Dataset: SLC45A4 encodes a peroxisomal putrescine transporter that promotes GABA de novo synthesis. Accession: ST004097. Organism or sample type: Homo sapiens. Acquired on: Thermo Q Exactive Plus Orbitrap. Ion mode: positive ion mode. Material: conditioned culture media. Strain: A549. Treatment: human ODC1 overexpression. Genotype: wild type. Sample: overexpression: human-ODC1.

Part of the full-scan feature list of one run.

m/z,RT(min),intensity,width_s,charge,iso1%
620.437,1.21,3.7e6,5,1,34
664.463,1.21,2.9e6,5,1,39
752.515,1.21,1.1e6,5,-,-
432.238,1.21,8.4e5,6,1,27
708.489,1.22,1.8e6,5,1,41
360.363,1.22,1.1e6,5,1,27
796.542,1.22,6.2e5,5,1,48
333.335,1.23,5.5e5,5,1,12
753.519,1.23,4.5e5,5,1,26
332.331,1.25,2.2e6,5,-,-
304.300,1.25,4.0e5,5,1,24
368.425,1.25,3.2e5,7,1,29
840.568,1.25,2.9e5,5,1,47
312.362,1.25,2.2e5,5,1,26
313.321,1.26,2.8e6,5,1,20
288.290,1.26,4.7e5,8,1,21
675.440,1.31,2.3e5,4,2,79
697.453,1.33,2.2e5,4,2,68
694.422,1.35,2.2e5,5,2,74
606.370,1.36,4.3e5,5,2,58
584.357,1.36,4.0e5,6,2,60
628.383,1.36,3.9e5,5,2,64
672.409,1.36,3.2e5,4,2,64
650.396,1.36,3.2e5,6,2,67
562.344,1.37,3.5e5,6,2,58
540.331,1.37,3.2e5,6,2,50
518.317,1.37,2.9e5,7,2,47
388.254,1.38,2.5e5,21,1,18
217.105,1.39,4.9e5,22,-,-
182.032,1.41,5.0e5,19,-,-
165.051,1.42,2.6e6,18,1,12
176.139,1.42,4.7e5,18,1,9
206.078,1.42,2.5e5,18,-,-
222.055,1.42,9.0e5,20,1,8
181.028,1.43,7.7e6,19,-,-
222.005,1.43,7.5e5,18,1,7
104.993,1.43,6.7e5,27,-,-
225.072,1.43,3.5e5,15,-,-
200.023,1.43,1.6e6,17,-,-
203.223,1.43,6.9e5,13,1,12
